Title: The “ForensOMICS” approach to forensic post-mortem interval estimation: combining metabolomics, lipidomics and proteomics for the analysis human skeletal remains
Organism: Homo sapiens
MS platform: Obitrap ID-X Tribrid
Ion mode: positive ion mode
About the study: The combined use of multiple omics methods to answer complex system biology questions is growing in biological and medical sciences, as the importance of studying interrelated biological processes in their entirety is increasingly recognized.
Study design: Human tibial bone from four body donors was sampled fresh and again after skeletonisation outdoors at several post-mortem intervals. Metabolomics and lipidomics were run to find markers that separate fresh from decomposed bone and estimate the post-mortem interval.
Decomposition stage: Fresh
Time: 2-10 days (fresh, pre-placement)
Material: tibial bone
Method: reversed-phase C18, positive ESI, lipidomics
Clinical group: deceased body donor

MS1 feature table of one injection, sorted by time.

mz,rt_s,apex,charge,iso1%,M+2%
888.6925,331,7.7e5,-,-,-
601.4712,331,7.5e5,-,-,-
637.1151,331,7.4e5,-,-,-
977.7469,331,7.3e5,-,-,-
646.9706,331,6.8e5,-,-,-
815.0777,333,1.1e6,-,-,-
422.3851,333,9.7e5,-,-,-
824.6602,335,2.7e6,-,-,-
644.4951,335,2.6e6,-,-,-
600.4685,335,2.6e6,-,-,-
607.4936,335,2.5e6,1,34,-
746.5631,335,2.4e6,1,37,-
657.5067,335,2.0e6,-,-,-
688.5208,335,1.9e6,1,29,-
905.6947,335,1.8e6,-,-,-
476.4106,335,1.6e6,-,-,-
527.4355,335,1.5e6,-,-,-
571.4605,335,1.5e6,-,-,-
496.4216,335,1.5e6,-,-,-
568.7352,335,1.4e6,-,-,-
540.4475,335,1.4e6,-,-,-
902.6282,335,1.3e6,-,-,-
684.5626,335,1.2e6,-,-,-
744.5845,335,1.1e6,-,-,-
651.4560,335,1.1e6,-,-,-
510.4369,335,1.1e6,-,-,-
910.1247,335,1.1e6,-,-,-
768.6350,335,1.1e6,-,-,-
607.7643,335,1.1e6,-,-,-
628.4637,335,1.0e6,-,-,-
730.5373,335,1.0e6,1,59,-
628.5000,335,1.0e6,-,-,-
666.5308,335,9.8e5,1,50,-
668.9839,335,9.8e5,-,-,-
466.4109,335,9.8e5,-,-,-
946.6553,335,8.4e5,-,-,-
834.6137,335,8.1e5,-,-,-
622.7741,335,8.1e5,-,-,-
717.5224,335,7.9e5,-,-,-
1097.7962,335,7.7e5,-,-,-
680.4741,335,7.6e5,-,-,-
908.7174,335,7.6e5,-,-,-
504.3676,335,7.4e5,-,-,-
672.5268,335,7.4e5,-,-,-
554.4627,335,7.2e5,-,-,-
583.7447,335,7.1e5,-,-,-
585.4427,335,6.9e5,-,-,-
757.0361,335,6.8e5,-,-,-
452.3593,335,6.7e5,-,-,-
853.6584,335,6.6e5,-,-,-
733.5521,335,6.6e5,-,-,-
775.9863,335,6.5e5,-,-,-
855.6744,335,6.4e5,-,-,-
665.7971,335,6.4e5,-,-,-
1008.8052,335,6.4e5,-,-,-
556.4422,335,2.8e6,1,23,-
756.5350,335,2.0e6,-,-,-
734.5217,335,1.9e6,-,-,-
772.6156,335,1.8e6,-,-,-
920.6874,335,1.7e6,-,-,-
844.0849,335,1.6e6,2,59,-
798.6431,335,1.6e6,-,-,-
949.7206,335,1.4e6,-,-,-
865.5966,335,1.1e6,1,83,-
924.1398,335,1.0e6,-,-,-
753.4718,335,8.5e5,-,-,-
584.4735,335,8.4e5,-,-,-
771.6171,335,8.0e5,-,-,-
877.6634,335,7.9e5,-,-,-
589.4833,335,7.7e5,-,-,-
703.5384,335,7.2e5,-,-,-
700.5576,335,7.1e5,-,-,-
690.9969,336,6.8e5,-,-,-
901.6258,336,1.6e6,-,-,-
698.5915,336,9.6e5,-,-,-
378.3588,336,9.5e5,-,-,-
513.3878,337,2.7e6,2,62,-
770.6132,337,2.2e6,-,-,-
768.5980,337,1.7e6,-,-,-
539.3848,337,1.5e6,-,-,-
583.0759,337,1.5e6,3,80,-
636.7805,337,1.4e6,-,-,-
638.9732,337,1.2e6,-,-,-
866.6707,337,1.2e6,1,45,-
825.6643,337,1.2e6,-,-,-
665.4199,337,1.1e6,-,-,-
616.9599,337,1.0e6,-,-,-
536.4038,337,9.7e5,-,-,-
598.4198,337,9.5e5,-,-,-
799.6480,337,9.0e5,-,-,-
510.0337,337,8.8e5,-,-,-
621.3935,337,7.4e5,2,57,-
798.0003,337,7.0e5,-,-,-
508.3262,337,6.9e5,-,-,-
633.5092,340,3.5e6,1,55,13
1080.7975,340,2.3e6,-,-,-
534.4091,340,2.3e6,-,-,-
794.6138,340,2.2e6,1,47,-
604.4974,340,2.0e6,1,51,-
590.4827,340,1.4e6,-,-,-
619.5086,340,1.2e6,1,46,-
524.7092,340,1.0e6,-,-,-
578.7476,340,9.2e5,-,-,-
666.1316,340,8.1e5,3,63,-
716.5530,340,7.5e5,-,-,-
761.5499,340,7.4e5,-,-,-
575.4455,340,7.3e5,-,-,-
539.7182,340,7.2e5,-,-,-
1086.7935,341,1.2e6,-,-,-
569.3641,341,7.4e5,-,-,-
576.4118,342,9.4e5,-,-,-
1064.8104,342,8.8e5,-,-,-
1080.7976,343,3.3e6,1,75,-
564.4295,343,3.2e6,1,42,-
679.5700,343,3.2e6,-,-,-
702.5366,343,3.1e6,1,28,-
964.7130,343,2.5e6,-,-,-
1096.7934,343,2.4e6,1,61,-
677.5594,343,2.4e6,-,-,-
920.6871,343,2.4e6,-,-,-
1008.7395,343,2.4e6,1,64,30
1052.7662,343,2.2e6,1,60,-
1184.8445,343,2.2e6,1,51,-
1140.8188,343,2.1e6,1,66,-
905.6948,343,2.0e6,-,-,-
993.7484,343,2.0e6,-,-,-
861.6696,343,1.8e6,-,-,-
832.6346,343,1.8e6,-,-,-
838.6390,343,1.5e6,1,71,-
615.4948,343,1.3e6,-,-,-
815.0783,343,1.2e6,-,-,-
812.6239,343,1.1e6,-,-,-
924.6419,343,9.2e5,-,-,-
616.5011,343,8.8e5,-,-,-
747.5668,343,8.7e5,-,-,-
627.4361,343,8.7e5,-,-,-
773.6190,343,7.6e5,-,-,-
757.5574,343,7.3e5,-,-,-
1038.7778,343,7.3e5,-,-,-
808.5705,343,6.5e5,-,-,-
592.4609,345,2.3e6,1,23,-
655.4913,345,2.0e6,-,-,-
651.1215,347,9.9e5,-,-,-
631.4907,347,8.2e5,-,-,-
597.7515,348,1.2e6,-,-,-
657.5062,349,1.2e6,-,-,-
761.5912,349,9.4e5,-,-,-
834.6459,349,6.4e5,-,-,-
766.6188,350,8.1e5,-,-,-
578.0787,352,2.3e6,3,58,-
771.0514,352,1.4e6,-,-,-
865.5959,352,1.3e6,-,-,-
568.4006,352,1.1e6,-,-,-
859.1029,352,7.5e5,-,-,-
711.5409,352,6.6e5,-,-,-
705.5135,352,6.5e5,-,-,-
552.3522,352,6.4e5,-,-,-
868.6848,352,6.9e5,-,-,-
680.5817,353,2.7e6,1,55,-
920.6870,353,1.7e6,-,-,-
817.6445,353,8.7e5,-,-,-
1185.8476,353,8.3e5,-,-,-
607.4932,353,2.1e6,1,44,-
822.5730,353,9.0e5,-,-,-
589.4830,353,6.8e5,-,-,-
629.4738,354,1.6e6,1,44,-
701.5597,354,1.4e6,-,-,-
656.5822,357,1.6e6,1,51,-
820.6293,358,1.6e6,-,-,-
612.4269,358,9.3e5,-,-,-
575.5032,358,9.1e5,1,38,-
848.6603,360,2.8e6,-,-,-
655.4910,360,2.8e6,1,56,-
1052.7656,360,2.2e6,-,-,-
1096.7922,360,1.8e6,-,-,-
880.6858,360,1.7e6,-,-,-
910.7317,360,1.5e6,-,-,-
793.0644,360,1.5e6,-,-,-
943.7197,360,1.2e6,-,-,-
854.6697,360,1.2e6,1,52,-
650.5355,360,9.6e5,-,-,-
715.5758,360,8.7e5,-,-,-
729.5916,360,7.7e5,-,-,-
833.6381,360,6.9e5,-,-,-
998.7832,360,6.8e5,-,-,-
883.7038,360,6.8e5,-,-,-
933.7199,360,6.6e5,-,-,-
537.6768,360,6.5e5,-,-,-
658.5617,361,1.2e6,1,40,-
784.6283,361,1.1e6,-,-,-
783.6532,361,1.0e6,-,-,-
612.7615,361,8.4e5,-,-,-
968.1663,361,7.7e5,-,-,-
720.5734,362,2.1e6,-,-,-
782.6489,365,1.8e6,-,-,-
683.6013,365,1.8e6,-,-,-
601.5191,365,1.3e6,1,40,-
754.6183,365,1.1e6,1,59,-
985.7325,365,7.5e5,-,-,-
759.5740,365,7.2e5,-,-,-
660.5230,365,6.7e5,-,-,-
882.6994,365,9.9e5,-,-,-
536.4036,365,8.5e5,-,-,-
534.3873,367,1.1e6,-,-,-
801.5839,368,1.1e6,-,-,-
509.6991,368,8.2e5,-,-,-
644.5461,368,1.4e6,1,44,-
949.7206,370,1.8e6,-,-,-
752.6031,370,9.0e5,1,56,-
839.6786,370,8.3e5,-,-,-
1006.7894,370,8.0e5,-,-,-
907.7048,370,7.0e5,-,-,-
1080.7975,371,2.9e6,-,-,-
808.6654,371,2.7e6,1,51,-
780.6342,371,2.6e6,1,52,-
1124.8234,371,2.5e6,-,-,-
1168.8497,371,2.4e6,-,-,-
826.6743,371,2.3e6,-,-,-
990.7949,371,1.6e6,-,-,-
836.6601,371,1.6e6,1,50,-
1037.7745,371,1.5e6,-,-,-
1140.8184,371,1.4e6,-,-,-
698.5929,371,1.3e6,1,52,-
994.7526,371,1.2e6,-,-,-
858.6023,371,1.2e6,-,-,-
880.6144,371,1.1e6,-,-,-
671.5653,371,1.1e6,-,-,-
976.7438,371,1.1e6,1,64,-
803.6001,371,9.9e5,-,-,-
785.5896,371,9.6e5,1,58,-
672.5759,371,9.4e5,-,-,-
1053.7691,371,9.3e5,-,-,-
970.7484,371,8.9e5,-,-,-
992.8089,371,8.6e5,-,-,-
792.6343,371,8.5e5,1,62,-
1004.7747,371,8.0e5,1,51,-
957.6995,371,7.2e5,-,-,-
1082.8037,371,6.7e5,-,-,-
820.6666,371,6.7e5,-,-,-
989.7827,371,6.6e5,-,-,-
814.6755,371,6.5e5,-,-,-
881.6892,371,9.2e5,-,-,-
797.4977,371,7.0e5,-,-,-
827.6782,372,1.1e6,-,-,-
469.3614,372,9.8e5,-,-,-
864.6908,373,1.2e6,-,-,-
866.7059,373,7.7e5,1,71,-
850.6753,373,3.4e6,1,51,-
670.5619,373,2.6e6,-,-,-
849.6636,373,1.3e6,-,-,-
804.6056,373,9.4e5,-,-,-
840.6907,373,8.1e5,-,-,-
821.6332,373,6.7e5,-,-,-
825.6637,376,2.9e6,-,-,-
852.6901,376,1.9e6,1,48,-
600.5199,376,8.9e5,-,-,-
789.6185,376,7.6e5,1,61,-
633.5065,376,1.4e6,-,-,-
657.5856,376,1.4e6,1,26,-
628.5508,377,2.2e6,1,43,-
519.3773,377,1.2e6,3,79,-
775.6069,377,6.6e5,-,-,-
783.6159,377,6.6e5,-,-,-
378.3586,378,7.8e5,-,-,-
656.5815,379,3.4e6,-,-,-
575.5035,379,2.1e6,1,46,-
447.3837,379,2.0e6,1,29,-
812.6592,379,1.6e6,-,-,-
554.0594,379,1.2e6,-,-,-
591.4984,379,1.1e6,-,-,-
829.6145,379,8.6e5,-,-,-
786.6421,379,8.0e5,-,-,-
610.5125,379,7.8e5,-,-,-
626.5354,381,3.6e6,1,40,-
619.5293,381,3.0e6,1,42,-
810.6442,381,2.4e6,1,51,-
834.6814,381,2.2e6,1,53,-
631.4907,381,2.0e6,1,44,-
838.6751,381,1.7e6,-,-,-
814.6387,381,1.5e6,1,50,-
784.6285,381,1.4e6,-,-,-
609.5085,381,1.3e6,-,-,-
549.0624,381,1.2e6,-,-,-
991.7986,381,1.2e6,-,-,-
988.7788,381,1.1e6,-,-,-
827.5987,381,1.0e6,-,-,-
1008.8040,381,7.5e5,-,-,-
946.7696,381,6.6e5,1,61,-
832.6689,381,6.5e5,-,-,-
659.5197,381,3.1e6,1,42,-
813.6632,381,8.2e5,-,-,-
508.3261,381,6.9e5,-,-,-
601.5188,383,2.2e6,1,52,-
863.6274,383,1.3e6,-,-,-
785.6320,383,7.2e5,-,-,-
862.6238,385,2.2e6,-,-,-
840.6541,385,1.8e6,1,77,-
787.5267,385,8.9e5,1,62,-
704.5171,385,2.6e6,-,-,-
635.5244,385,1.9e6,1,39,-
866.0976,385,1.3e6,2,55,-
617.5138,385,1.3e6,-,-,-
722.5481,385,1.1e6,2,69,-
703.3560,385,1.1e6,-,-,-
808.6279,385,1.1e6,1,45,-
685.5653,385,1.0e6,-,-,-
837.0902,385,9.4e5,-,-,-
371.2653,385,9.4e5,-,-,-
721.5860,385,8.8e5,-,-,-
757.0390,385,8.3e5,-,-,-
371.7669,385,8.2e5,-,-,-
1076.8385,385,7.5e5,2,103,-
932.1361,385,7.5e5,-,-,-
687.9336,385,6.9e5,-,-,-
909.6238,385,6.9e5,2,95,-
797.4982,385,6.6e5,2,91,-
793.5442,386,1.5e6,1,46,-
708.8693,386,1.2e6,-,-,-
698.3398,386,1.2e6,-,-,-
734.5598,388,1.9e6,-,-,-
666.4658,388,7.4e5,-,-,-
754.5350,388,9.7e5,-,-,-
657.5064,389,1.8e6,-,-,-
652.5510,390,2.9e6,-,-,-
763.6079,390,1.6e6,-,-,-
923.6375,390,1.3e6,-,-,-
747.5667,390,7.2e5,-,-,-
937.6730,390,7.1e5,-,-,-
1038.7765,391,6.9e5,-,-,-
994.8255,392,6.6e5,-,-,-
801.6223,392,6.6e5,-,-,-
789.6218,395,2.2e6,1,54,-
829.6152,395,1.9e6,-,-,-
972.7659,395,1.5e6,1,56,-
519.0428,395,1.3e6,-,-,-
808.5847,395,1.3e6,1,77,-
942.7083,395,1.2e6,-,-,-
835.6847,395,9.0e5,-,-,-
854.6996,395,8.9e5,-,-,-
1002.7602,395,8.2e5,-,-,-
764.6077,395,8.1e5,-,-,-
1082.8051,395,6.7e5,-,-,-
866.5992,395,6.7e5,-,-,-
819.5102,395,6.6e5,-,-,-
510.0337,397,7.0e5,-,-,-
624.5199,397,6.5e5,-,-,-
851.6789,398,2.5e6,-,-,-
961.7505,398,2.4e6,-,-,-
956.7740,398,1.6e6,1,54,-
660.9863,398,1.3e6,-,-,-
844.5862,398,1.1e6,-,-,-
779.6219,398,1.0e6,-,-,-
827.5991,398,9.0e5,1,55,-
645.4979,398,8.6e5,-,-,-
909.6226,398,8.3e5,-,-,-
990.1795,398,8.1e5,-,-,-
731.9605,398,6.6e5,-,-,-
607.4297,401,1.6e6,3,66,-
635.5246,401,1.4e6,1,41,-
998.7849,401,8.3e5,-,-,-
879.6114,401,2.6e6,-,-,-
982.7894,401,2.4e6,1,70,-
988.7789,401,2.4e6,1,60,-
935.7366,401,2.0e6,-,-,-
778.6192,401,2.0e6,-,-,-
807.6536,401,1.9e6,-,-,-
780.5514,401,1.8e6,1,47,-
986.7640,401,1.8e6,-,-,-
796.6658,401,1.7e6,1,74,-
958.7335,401,1.6e6,-,-,-
768.6342,401,1.5e6,1,42,-
832.6666,401,1.5e6,1,55,-
804.6354,401,1.5e6,-,-,-
783.6535,401,1.4e6,-,-,-
890.7066,401,1.4e6,-,-,-
865.5964,401,1.3e6,2,92,-
566.4781,401,1.3e6,-,-,-
651.4559,401,1.2e6,-,-,-
653.5547,401,1.1e6,-,-,-
933.7205,401,1.1e6,-,-,-
717.5222,401,9.5e5,-,-,-
888.1108,401,9.2e5,-,-,-
839.6786,401,9.2e5,-,-,-
1022.8212,401,8.9e5,-,-,-
1004.7746,401,8.7e5,-,-,-
940.6924,401,8.7e5,-,-,-
538.0116,401,8.6e5,-,-,-
834.6129,401,8.1e5,-,-,-
617.5141,401,7.6e5,-,-,-
833.6366,401,7.6e5,-,-,-
646.9709,401,7.5e5,-,-,-
863.6781,401,6.9e5,-,-,-
690.9966,402,8.8e5,-,-,-
666.1315,402,7.5e5,-,-,-
805.6379,404,7.8e5,-,-,-
532.4702,405,8.6e5,-,-,-
492.4782,406,2.8e6,-,-,-
510.4883,408,3.2e6,1,37,-
717.5907,408,1.6e6,1,50,-
493.4815,408,9.7e5,-,-,-
